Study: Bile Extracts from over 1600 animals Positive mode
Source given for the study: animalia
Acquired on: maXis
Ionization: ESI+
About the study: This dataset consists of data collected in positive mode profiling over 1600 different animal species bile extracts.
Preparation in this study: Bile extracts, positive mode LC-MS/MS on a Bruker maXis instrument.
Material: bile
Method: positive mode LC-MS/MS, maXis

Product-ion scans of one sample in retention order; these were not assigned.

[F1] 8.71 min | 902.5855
184.076: 10000; 185.071: 1633; 324.999: 2581; 520.340: 1881; 521.333: 1187
756.502: 1242; 768.555: 4619; 769.548: 2649; 776.585: 1071; 780.540: 1345
782.567: 2676; 783.563: 1174; 832.603: 1379; 835.617: 1675; 835.674: 1667
836.544: 1434; 868.460: 1572; 902.576: 3027

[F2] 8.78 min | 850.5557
146.983: 8301; 164.994: 680; 184.070: 2766; 577.522: 1606; 578.519: 1257
597.471: 752; 598.499: 696; 599.502: 7207; 600.503: 2096; 721.477: 1148
723.495: 6387; 724.423: 927; 724.499: 3586; 725.505: 1005; 781.550: 1320
782.569: 10000; 783.570: 5225; 784.568: 1241

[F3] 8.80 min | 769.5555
146.982: 2598; 184.073: 10000; 185.076: 464; 563.502: 428; 585.488: 1237
599.501: 624; 697.478: 696; 709.481: 1832; 710.482: 819; 723.494: 1067
724.503: 447; 756.554: 1821; 757.558: 606; 760.584: 835; 761.593: 429
769.559: 1621

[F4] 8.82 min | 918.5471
146.982: 7241; 184.071: 845; 469.325: 677; 577.489: 1124; 577.525: 1151
578.518: 1124; 599.507: 2964; 600.508: 2434; 697.486: 708; 721.447: 686
723.493: 5122; 724.490: 1775; 725.504: 1288; 780.509: 646; 780.555: 987
782.569: 10000; 783.561: 5298; 784.569: 1846

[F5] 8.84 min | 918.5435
146.983: 5835; 184.072: 1024; 469.322: 670; 470.339: 655; 577.513: 1790
578.514: 1135; 599.497: 4541; 600.466: 499; 600.514: 964; 723.357: 473
723.494: 4739; 724.490: 1355; 725.508: 763; 780.552: 938; 782.391: 480
782.566: 10000; 783.570: 4807; 784.572: 2006

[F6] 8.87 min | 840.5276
146.981: 10000; 184.073: 8394; 438.164: 1150; 496.213: 1964; 577.523: 3464
578.519: 1663; 599.505: 4866; 600.444: 1122; 600.509: 2637; 653.591: 1788
723.488: 5835; 724.502: 3037; 779.608: 1844; 780.561: 1220; 782.560: 9507
783.572: 4846; 784.582: 1059; 840.538: 1164

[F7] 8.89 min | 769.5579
146.981: 3684; 184.072: 10000; 185.076: 810; 585.483: 865; 586.490: 418
599.500: 1000; 697.473: 725; 709.475: 1227; 710.477: 491; 723.486: 1533
724.490: 431; 756.551: 1580; 757.554: 681; 760.583: 1187; 761.591: 553
769.551: 1161

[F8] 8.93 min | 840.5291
146.982: 10000; 184.070: 3479; 380.111: 835; 577.516: 1678; 599.497: 3462
600.509: 2203; 654.605: 957; 723.492: 4573; 724.461: 1001; 756.530: 708
777.612: 748; 778.590: 1263; 780.545: 739; 782.562: 7271; 783.497: 1338
783.567: 3557; 784.562: 861; 837.676: 704

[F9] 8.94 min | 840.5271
146.981: 9878; 184.073: 6768; 577.516: 3604; 578.513: 1420; 599.439: 1426
599.501: 5078; 600.500: 2150; 653.599: 1089; 654.617: 923; 723.498: 7251
724.446: 1750; 724.503: 1956; 725.515: 1357; 778.613: 1198; 782.478: 2412
782.565: 10000; 783.573: 4436; 784.577: 2120

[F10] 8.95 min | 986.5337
146.982: 3218; 164.990: 584; 184.072: 556; 578.533: 568; 599.503: 2056
600.503: 1176; 698.508: 556; 723.383: 540; 723.489: 2920; 724.490: 1227
725.472: 656; 756.562: 900; 757.570: 836; 782.562: 10000; 783.573: 5283
784.545: 1024; 850.568: 1091; 851.574: 628

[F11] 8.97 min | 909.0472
146.980: 765; 226.949: 607; 361.273: 859; 599.482: 701; 723.489: 1632
724.501: 1021; 725.512: 611; 756.537: 854; 757.560: 547; 780.568: 568
781.534: 756; 782.395: 594; 782.561: 10000; 783.473: 684; 783.573: 5791
784.574: 974; 840.543: 573; 909.034: 966

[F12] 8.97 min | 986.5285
146.982: 1794; 184.078: 510; 299.058: 627; 577.484: 433; 577.530: 449
599.505: 1600; 600.502: 1215; 723.490: 3096; 724.493: 1309; 725.493: 561
756.531: 606; 780.547: 970; 782.569: 10000; 783.434: 590; 783.575: 3887
784.572: 1517; 850.557: 545

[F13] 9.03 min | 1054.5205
146.973: 1909; 599.484: 1980; 599.511: 1747; 600.505: 995; 723.379: 811
723.503: 2942; 724.404: 654; 724.487: 1384; 724.536: 757; 725.478: 849
756.569: 919; 757.562: 741; 780.563: 1087; 782.436: 1682; 782.567: 10000
783.576: 5391; 784.497: 822; 784.576: 1963

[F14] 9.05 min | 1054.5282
146.963: 564; 146.984: 1614; 184.071: 512; 577.527: 690; 599.448: 564
599.500: 1619; 600.499: 815; 723.497: 2365; 724.495: 1189; 725.518: 698
756.528: 825; 757.572: 456; 782.395: 551; 782.569: 10000; 783.455: 1037
783.505: 1592; 783.573: 5312; 784.574: 1388

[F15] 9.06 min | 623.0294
264.264: 4781; 265.264: 1311; 285.950: 1300; 331.954: 1300; 332.936: 1081
349.963: 1260; 353.935: 1060; 393.970: 2980; 395.961: 1270; 413.954: 1130
414.946: 1081; 455.986: 2040; 475.996: 2900; 477.978: 3831; 540.006: 8092
540.997: 1520; 558.012: 5932; 623.037: 10000

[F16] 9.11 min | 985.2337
146.981: 4082; 225.038: 753; 299.052: 1295; 300.063: 848; 355.065: 1088
599.431: 638; 599.497: 2284; 600.515: 693; 723.483: 3013; 724.482: 1735
756.529: 677; 780.550: 828; 782.565: 10000; 783.427: 753; 783.577: 6309
784.584: 1429; 850.551: 710; 985.233: 5464

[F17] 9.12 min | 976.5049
146.981: 4258; 184.074: 1376; 225.033: 764; 226.948: 776; 239.091: 1178
299.063: 1824; 355.069: 1427; 359.027: 776; 577.513: 1382; 599.494: 2186
600.515: 1324; 723.496: 4575; 724.472: 1183; 782.371: 821; 782.572: 10000
783.566: 4644; 784.583: 1541; 840.538: 1234

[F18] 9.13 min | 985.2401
146.982: 2416; 167.051: 607; 239.092: 612; 299.057: 1171; 301.064: 494
356.066: 540; 577.508: 689; 599.502: 1642; 723.402: 589; 723.487: 3398
724.474: 1002; 756.543: 576; 782.565: 10000; 783.457: 651; 783.564: 4900
784.513: 584; 784.583: 1094; 985.241: 4346

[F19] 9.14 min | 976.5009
146.982: 4631; 167.052: 896; 299.069: 1968; 359.032: 843; 577.515: 1329
599.486: 1750; 600.504: 743; 723.495: 3923; 724.441: 978; 724.504: 1411
756.535: 743; 782.568: 10000; 783.461: 644; 783.569: 3911; 784.507: 1095
784.575: 1271; 840.499: 732; 840.540: 1019

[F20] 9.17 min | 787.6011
146.981: 6128; 184.073: 10000; 185.072: 626; 578.523: 1201; 579.517: 862
599.493: 432; 600.501: 2549; 601.502: 961; 724.499: 1521; 725.497: 1125
783.572: 1437; 784.577: 1211; 785.572: 562

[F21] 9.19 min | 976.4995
146.982: 4209; 167.054: 868; 225.043: 1980; 239.094: 2164; 299.061: 2712
355.069: 1399; 359.014: 825; 578.530: 814; 599.501: 2234; 600.495: 949
723.496: 3726; 724.484: 2045; 756.544: 1556; 782.448: 1090; 782.565: 10000
783.469: 900; 783.572: 4995; 784.569: 889

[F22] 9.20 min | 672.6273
134.985: 484; 206.891: 451; 216.929: 536; 279.801: 490; 349.056: 471
672.621: 10000

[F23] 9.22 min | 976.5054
146.982: 3787; 225.042: 1774; 239.095: 1722; 299.060: 2693; 355.066: 1575
359.028: 2104; 415.039: 1769; 429.086: 1859; 577.525: 981; 599.498: 1951
600.512: 1409; 723.479: 2710; 723.518: 1871; 724.482: 1460; 782.453: 2048
782.572: 10000; 783.573: 6216; 784.560: 1370

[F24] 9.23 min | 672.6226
146.971: 583; 158.959: 598; 270.965: 740; 331.122: 501; 586.517: 569
672.632: 10000

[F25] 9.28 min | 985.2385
146.980: 2081; 239.091: 1259; 240.095: 729; 299.061: 1387; 355.067: 977
356.069: 782; 359.028: 852; 431.082: 626; 577.518: 599; 599.499: 2196
600.512: 1029; 723.496: 2996; 724.510: 1042; 782.417: 675; 782.570: 10000
783.575: 5723; 784.573: 1115; 985.242: 6206

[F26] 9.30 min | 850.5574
146.981: 8867; 164.989: 420; 467.251: 559; 577.518: 2465; 578.524: 847
599.500: 5151; 600.508: 2156; 723.497: 5752; 724.499: 2159; 725.503: 466
782.410: 710; 782.470: 1163; 782.570: 10000; 783.443: 408; 783.569: 4336
784.582: 1149

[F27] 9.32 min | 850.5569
146.982: 9561; 147.981: 459; 164.993: 472; 467.252: 486; 577.466: 700
577.516: 3679; 578.518: 1191; 599.499: 5513; 600.495: 2288; 601.503: 679
723.499: 6099; 724.394: 423; 724.489: 2180; 725.502: 773; 782.567: 10000
783.438: 713; 783.576: 4910; 784.566: 1393

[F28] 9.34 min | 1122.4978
146.978: 1261; 184.073: 892; 226.951: 726; 264.265: 634; 723.453: 1113
723.501: 1409; 756.480: 634; 756.540: 682; 757.516: 935; 782.573: 10000
783.467: 1021; 783.585: 5356; 784.509: 714; 784.545: 781; 785.549: 714
835.685: 670; 850.555: 904; 851.558: 996

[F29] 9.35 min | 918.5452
146.946: 428; 146.982: 5649; 577.514: 1478; 578.483: 407; 578.530: 790
599.505: 3147; 600.498: 1338; 723.492: 4944; 724.488: 1632; 725.521: 767
782.422: 959; 782.568: 10000; 783.568: 5239; 784.559: 1199; 785.590: 441

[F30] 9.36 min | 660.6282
117.086: 519; 135.001: 833; 658.567: 778; 660.624: 10000

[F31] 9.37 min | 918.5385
146.983: 5400; 164.992: 812; 467.252: 432; 577.516: 1689; 578.516: 958
599.505: 3416; 600.500: 1088; 601.512: 492; 723.494: 4504; 724.494: 1864
725.517: 560; 782.424: 773; 782.566: 10000; 783.568: 4197; 784.523: 732
784.578: 1482

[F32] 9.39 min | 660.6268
132.988: 632; 226.950: 647; 235.130: 529; 381.322: 584; 453.254: 616
593.515: 529; 658.613: 1736; 660.623: 10000

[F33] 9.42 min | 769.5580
146.981: 6758; 158.970: 1136; 184.074: 10000; 218.923: 1055; 226.951: 1202
573.485: 1182; 585.482: 1810; 586.505: 1851; 599.503: 1209; 697.496: 875
704.663: 1082; 709.485: 2812; 710.482: 1229; 723.498: 1537; 756.501: 889
756.551: 2725; 760.528: 989; 769.562: 1837

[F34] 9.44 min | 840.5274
146.981: 7593; 158.968: 1250; 184.071: 2729; 226.947: 3074; 467.262: 1111
577.515: 2512; 599.497: 4729; 600.456: 815; 600.504: 1196; 704.655: 1703
723.493: 7979; 724.499: 3630; 725.472: 864; 780.539: 833; 782.406: 827
782.569: 10000; 783.579: 3516; 784.547: 870

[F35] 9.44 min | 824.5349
146.945: 1248; 146.979: 10000; 147.989: 1085; 226.947: 779; 551.493: 1932
552.516: 840; 573.488: 2542; 640.609: 793; 697.457: 2427; 698.472: 1227
699.474: 1390; 756.434: 949; 756.551: 3918; 757.469: 732; 757.554: 2142
764.574: 712; 764.630: 739; 822.625: 698

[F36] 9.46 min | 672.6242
134.996: 62; 672.625: 10000

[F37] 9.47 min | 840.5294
146.980: 6758; 184.068: 964; 226.951: 891; 577.518: 2383; 599.426: 1007
599.495: 4644; 600.502: 1351; 702.624: 750; 723.430: 1493; 723.504: 3809
724.444: 804; 724.498: 2107; 725.493: 1302; 782.451: 1370; 782.568: 10000
783.569: 3594; 784.571: 1499; 837.199: 688

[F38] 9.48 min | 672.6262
672.625: 10000

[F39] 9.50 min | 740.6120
184.071: 451; 672.626: 10000; 673.629: 5405; 674.629: 1290

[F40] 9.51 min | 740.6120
672.630: 10000; 673.629: 5005; 674.626: 1661

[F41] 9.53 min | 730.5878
184.030: 518; 184.072: 10000; 660.619: 792; 672.625: 2668; 673.632: 1615

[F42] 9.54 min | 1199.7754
723.469: 316; 724.519: 300; 729.234: 380; 768.455: 274; 768.565: 323
782.446: 316; 782.484: 399; 782.570: 1282; 783.566: 997; 784.553: 282
1197.751: 304; 1199.777: 10000

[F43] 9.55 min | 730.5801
184.073: 10000; 660.620: 492; 660.639: 527; 672.630: 4175; 673.631: 1971
674.630: 694

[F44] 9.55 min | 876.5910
134.996: 447; 146.984: 1577; 158.965: 10000; 159.970: 659; 184.075: 750
225.107: 1046; 226.879: 459; 226.951: 9722; 227.953: 677; 573.498: 622
672.624: 4731; 673.554: 459; 673.640: 1438; 749.510: 490; 808.575: 646
809.612: 574; 810.599: 538; 811.624: 435

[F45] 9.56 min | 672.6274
672.403: 160; 672.626: 10000

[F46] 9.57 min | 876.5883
146.984: 1641; 158.962: 8071; 226.951: 10000; 227.961: 454; 672.630: 3179
673.635: 1870; 674.644: 580; 749.528: 414; 751.539: 432; 756.558: 427
808.518: 409; 808.572: 814

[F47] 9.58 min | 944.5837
146.981: 499; 158.964: 2693; 226.950: 10000; 227.950: 492; 294.941: 1127
672.639: 925; 673.629: 590; 756.524: 423; 782.568: 408

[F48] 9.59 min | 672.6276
672.626: 10000

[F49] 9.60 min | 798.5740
146.982: 1038; 184.075: 1372; 660.628: 679; 672.490: 776; 672.629: 10000
673.627: 5073; 674.600: 656; 674.642: 1008

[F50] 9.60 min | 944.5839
158.965: 2300; 226.951: 10000; 227.957: 810; 294.934: 1014; 672.625: 1150
673.629: 473; 783.564: 406

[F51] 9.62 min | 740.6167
672.627: 10000; 673.628: 4463; 674.633: 1054

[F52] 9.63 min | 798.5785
146.984: 729; 184.069: 1131; 660.636: 442; 672.452: 514; 672.630: 10000
673.549: 1185; 673.632: 5083; 674.634: 1260

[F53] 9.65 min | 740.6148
672.625: 10000; 673.629: 5039; 674.633: 1056

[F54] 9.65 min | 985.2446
146.983: 1471; 216.920: 1736; 239.090: 1658; 299.062: 4001; 300.050: 1151
355.075: 1965; 356.053: 1465; 357.074: 1097; 429.095: 1893; 599.503: 2556
672.629: 1037; 723.497: 3694; 724.456: 1073; 724.503: 1302; 782.567: 10000
783.575: 5605; 784.575: 2134; 985.232: 8989

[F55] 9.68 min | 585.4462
134.999: 329; 175.076: 283; 226.949: 363; 255.231: 295; 312.284: 287
333.164: 739; 451.248: 490; 529.321: 439; 529.396: 1119; 530.396: 334
545.375: 346; 585.450: 10000

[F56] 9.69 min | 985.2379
146.984: 1996; 167.049: 1328; 225.044: 939; 239.099: 1461; 240.095: 969
241.092: 868; 299.065: 1620; 300.063: 1257; 355.071: 1240; 359.025: 1943
599.494: 1709; 600.507: 908; 723.468: 992; 723.502: 1301; 782.562: 10000
783.571: 3970; 784.582: 921; 985.238: 6309

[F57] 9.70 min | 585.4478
142.937: 537; 158.964: 679; 454.267: 592; 529.379: 1201; 530.341: 822
583.465: 553; 585.456: 10000

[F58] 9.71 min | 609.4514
200.951: 806; 283.177: 505; 283.206: 452; 283.263: 10000; 284.267: 1124
285.266: 456; 341.119: 403; 341.210: 4023; 342.215: 1255

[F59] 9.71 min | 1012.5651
158.965: 2061; 226.951: 10000; 294.931: 1025; 362.905: 628; 599.497: 428
672.573: 481; 672.616: 856; 673.619: 579; 782.576: 822

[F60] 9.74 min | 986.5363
146.941: 561; 146.979: 2869; 239.096: 556; 270.977: 848; 355.061: 668
360.034: 645; 577.511: 1006; 599.505: 1451; 600.503: 1113; 723.507: 2996
724.484: 918; 756.514: 594; 782.438: 872; 782.569: 10000; 783.453: 659
783.570: 4878; 784.587: 2161; 850.537: 969
